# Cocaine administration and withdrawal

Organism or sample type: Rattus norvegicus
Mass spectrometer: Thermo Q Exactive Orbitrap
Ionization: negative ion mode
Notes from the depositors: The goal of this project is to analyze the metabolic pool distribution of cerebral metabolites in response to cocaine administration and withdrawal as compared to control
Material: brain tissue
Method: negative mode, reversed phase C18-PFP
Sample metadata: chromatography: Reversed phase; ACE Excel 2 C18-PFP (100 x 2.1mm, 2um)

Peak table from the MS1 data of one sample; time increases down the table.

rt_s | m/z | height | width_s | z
144 | 326.1 | 1.4e4 | 4 | -
144 | 325.1 | 1.1e4 | 2 | -
144 | 492.2 | 8.7e3 | 2 | -
144 | 310.2 | 7.4e3 | 2 | -
144 | 484.1 | 6.5e3 | 3 | -
144 | 777.1 | 2.2e4 | 2 | 1
144 | 572.2 | 1.3e4 | 3 | 1
144 | 466.2 | 1.2e4 | 2 | 1
144 | 766.1 | 9.1e3 | 3 | -
144 | 383.2 | 8.9e3 | 3 | 1
145 | 354.1 | 1.2e4 | 2 | -
145 | 458.1 | 1.0e4 | 2 | -
145 | 467.2 | 6.5e3 | 3 | -
145 | 269.2 | 3.9e4 | 2 | 1
145 | 851.1 | 2.0e4 | 2 | 1
145 | 729.1 | 1.3e4 | 6 | -
145 | 801.4 | 1.0e4 | 4 | -
145 | 740.1 | 7.1e3 | 2 | -
146 | 463.3 | 1.3e4 | 2 | 1
146 | 558.6 | 1.0e4 | 2 | -
146 | 984.1 | 8.1e3 | 6 | 1
146 | 873.9 | 7.3e3 | 5 | -
146 | 260.1 | 3.1e4 | 2 | -
146 | 370.2 | 1.2e4 | 2 | -
146 | 983.8 | 7.1e3 | 3 | 1
146 | 795.7 | 6.8e3 | 5 | 1
147 | 322.1 | 4.0e4 | 2 | 1
147 | 314.2 | 1.0e4 | 2 | -
147 | 802.2 | 7.0e3 | 4 | -
147 | 648.1 | 6.0e3 | 2 | -
147 | 288.1 | 1.4e4 | 2 | 1
147 | 978.6 | 1.3e4 | 3 | -
147 | 580.2 | 1.0e4 | 3 | -
147 | 327.2 | 7.8e3 | 3 | -
147 | 981.3 | 3.7e4 | 3 | -
147 | 192.1 | 2.8e4 | 2 | 1
147 | 650.9 | 1.0e4 | 2 | -
147 | 165.0 | 9.0e3 | 2 | -
147 | 913.7 | 6.8e3 | 3 | -
147 | 271.1 | 6.6e3 | 4 | -
148 | 261.1 | 4.3e4 | 2 | 1
148 | 468.1 | 5.9e3 | 3 | 1
148 | 275.1 | 2.1e4 | 2 | -
148 | 840.5 | 6.9e3 | 2 | -
149 | 222.0 | 1.4e4 | 2 | -
149 | 446.2 | 1.1e4 | 2 | -
149 | 915.0 | 1.4e4 | 4 | 1
149 | 227.1 | 9.6e3 | 3 | -
149 | 206.1 | 7.8e3 | 2 | -
149 | 297.1 | 6.7e3 | 2 | -
149 | 726.2 | 6.2e3 | 5 | -
150 | 914.6 | 8.6e3 | 3 | -
150 | 658.4 | 8.0e3 | 3 | -
150 | 351.2 | 7.7e3 | 2 | -
150 | 774.4 | 5.9e3 | 4 | 1
150 | 714.3 | 1.9e4 | 2 | -
150 | 723.9 | 8.8e3 | 3 | -
150 | 884.3 | 7.2e3 | 2 | -
150 | 657.3 | 7.0e3 | 3 | -
150 | 279.2 | 6.6e3 | 3 | -
151 | 280.2 | 6.5e3 | 3 | -
151 | 713.4 | 7.8e3 | 2 | -
152 | 822.6 | 4.6e4 | 2 | 1
152 | 245.2 | 1.6e4 | 2 | -
152 | 815.0 | 1.3e4 | 1 | -
152 | 834.2 | 1.3e4 | 3 | -
152 | 579.1 | 1.3e4 | 3 | -
152 | 884.8 | 1.2e4 | 4 | -
152 | 833.6 | 1.0e4 | 4 | 1
152 | 954.8 | 9.9e3 | 2 | 1
152 | 844.5 | 6.0e3 | 5 | -
152 | 823.0 | 3.2e4 | 2 | 1
152 | 764.5 | 2.8e4 | 3 | -
152 | 405.1 | 7.8e3 | 2 | -
152 | 627.2 | 7.2e3 | 3 | -
152 | 856.6 | 6.8e3 | 5 | -
152 | 954.0 | 6.5e3 | 3 | -
152 | 903.1 | 6.4e3 | 4 | -
152 | 975.2 | 6.3e3 | 3 | -
152 | 286.1 | 6.1e3 | 2 | -
152 | 571.4 | 6.0e3 | 3 | -
153 | 126.1 | 1.6e4 | 2 | -
153 | 549.3 | 8.4e3 | 3 | 1
153 | 872.5 | 8.3e3 | 3 | -
153 | 661.3 | 7.2e3 | 2 | 1
153 | 221.0 | 1.2e4 | 2 | -
153 | 578.2 | 8.7e3 | 3 | -
154 | 145.0 | 7.1e3 | 7 | -
154 | 144.0 | 3.1e4 | 2 | -
154 | 389.2 | 1.4e4 | 3 | 1
154 | 427.3 | 8.3e3 | 2 | -
154 | 214.1 | 8.3e3 | 2 | -
154 | 916.0 | 7.3e3 | 3 | 1
155 | 576.2 | 2.4e4 | 4 | 1
155 | 751.6 | 1.5e4 | 8 | -
155 | 309.1 | 4.4e4 | 2 | 1
155 | 729.1 | 1.7e4 | 3 | 1
155 | 820.0 | 1.3e4 | 4 | -
155 | 486.2 | 6.6e3 | 3 | -
155 | 788.3 | 6.0e3 | 4 | -
156 | 215.1 | 1.7e4 | 2 | 1
156 | 302.1 | 9.3e3 | 1 | -
156 | 259.0 | 9.2e3 | 2 | -
156 | 265.2 | 8.0e3 | 2 | -
156 | 372.3 | 7.6e3 | 3 | -
156 | 478.2 | 6.7e3 | 5 | 1
156 | 780.0 | 6.0e3 | 3 | -
157 | 829.1 | 1.1e4 | 3 | 1
157 | 923.3 | 9.8e3 | 2 | -
157 | 206.7 | 7.7e3 | 4 | -
157 | 534.2 | 7.1e3 | 4 | -
157 | 780.9 | 1.7e4 | 2 | -
157 | 436.2 | 1.5e4 | 4 | 1
157 | 454.0 | 1.4e4 | 4 | 1
157 | 851.2 | 8.4e3 | 4 | -
157 | 852.2 | 8.2e3 | 3 | 1
157 | 840.1 | 7.6e3 | 4 | -
157 | 789.8 | 7.3e3 | 3 | -
157 | 512.1 | 6.2e3 | 2 | -
157 | 873.2 | 6.1e3 | 4 | 1
158 | 858.2 | 4.7e4 | 2 | 1
158 | 271.2 | 1.6e4 | 2 | -
158 | 869.3 | 7.9e3 | 5 | -
158 | 500.4 | 7.2e3 | 7 | -
158 | 800.8 | 6.6e3 | 3 | -
158 | 751.0 | 3.5e4 | 3 | 1
158 | 804.2 | 8.3e3 | 3 | -
158 | 762.0 | 6.9e3 | 3 | 1
158 | 214.1 | 6.5e3 | 3 | -
159 | 275.2 | 2.8e4 | 2 | 1
159 | 194.1 | 1.9e4 | 2 | 1
159 | 411.1 | 9.4e3 | 3 | 1
159 | 288.1 | 9.2e3 | 3 | -
159 | 831.5 | 4.8e4 | 3 | -
159 | 755.1 | 3.0e4 | 2 | 1
159 | 797.2 | 7.0e3 | 3 | -
159 | 123.1 | 6.3e3 | 2 | -
159 | 893.2 | 6.2e3 | 2 | -
160 | 887.3 | 1.7e4 | 3 | -
160 | 610.2 | 9.0e3 | 2 | -
160 | 925.6 | 6.3e3 | 2 | 1
160 | 886.7 | 3.4e4 | 2 | -
160 | 598.2 | 3.1e4 | 3 | -
160 | 676.3 | 1.7e4 | 4 | 1
160 | 899.8 | 1.0e4 | 2 | 1
160 | 878.5 | 7.2e3 | 3 | -
160 | 879.6 | 6.6e3 | 4 | -
160 | 793.1 | 6.4e3 | 7 | 1
161 | 225.2 | 5.9e4 | 21 | 1
161 | 819.4 | 1.1e4 | 3 | -
161 | 898.5 | 7.1e3 | 2 | -
161 | 931.5 | 6.8e3 | 4 | -
161 | 254.1 | 6.2e3 | 2 | -
162 | 932.5 | 1.0e4 | 2 | -
162 | 922.7 | 9.9e3 | 2 | -
162 | 901.7 | 8.6e3 | 3 | -
162 | 855.2 | 6.4e3 | 3 | 1
162 | 875.3 | 8.1e3 | 3 | -
162 | 473.2 | 7.9e3 | 2 | -
162 | 229.2 | 7.5e3 | 2 | -
162 | 271.2 | 1.1e4 | 2 | 1
162 | 562.2 | 9.8e3 | 4 | -
162 | 655.4 | 7.3e3 | 4 | -
163 | 916.6 | 1.5e4 | 2 | 1
163 | 571.4 | 6.1e3 | 4 | -
163 | 222.7 | 1.2e4 | 2 | -
163 | 471.3 | 1.1e4 | 2 | 1
163 | 919.4 | 8.9e3 | 1 | 1
164 | 800.5 | 1.2e4 | 2 | -
164 | 845.1 | 9.8e3 | 2 | -
164 | 717.8 | 8.7e3 | 3 | -
164 | 761.2 | 6.0e3 | 3 | -
164 | 814.9 | 3.4e4 | 2 | 1
164 | 436.1 | 1.8e4 | 2 | 1
164 | 837.2 | 1.5e4 | 2 | 1
164 | 570.6 | 1.4e4 | 3 | -
164 | 839.3 | 1.3e4 | 2 | 1
164 | 814.2 | 1.1e4 | 4 | -
164 | 996.7 | 8.9e3 | 2 | 1
164 | 439.3 | 6.3e3 | 6 | -
165 | 424.1 | 5.1e4 | 6 | 1
165 | 587.9 | 1.6e4 | 2 | 1
165 | 601.7 | 7.6e3 | 2 | 1
165 | 859.2 | 7.5e3 | 2 | -
165 | 805.1 | 1.8e4 | 2 | -
165 | 286.2 | 6.4e3 | 4 | -
166 | 242.2 | 1.7e4 | 3 | 1
166 | 691.3 | 1.2e4 | 2 | -
166 | 467.2 | 7.4e3 | 3 | -
166 | 923.3 | 6.5e3 | 4 | -
166 | 712.3 | 6.0e3 | 2 | -
166 | 944.2 | 5.9e3 | 5 | -
166 | 380.2 | 2.0e4 | 2 | 1
166 | 378.2 | 2.0e4 | 2 | -
166 | 780.5 | 1.7e4 | 2 | 1
166 | 845.3 | 1.3e4 | 2 | 1
166 | 847.3 | 9.8e3 | 4 | -
166 | 883.0 | 6.9e3 | 2 | -
166 | 480.2 | 6.9e3 | 7 | -
166 | 462.2 | 6.1e3 | 6 | -
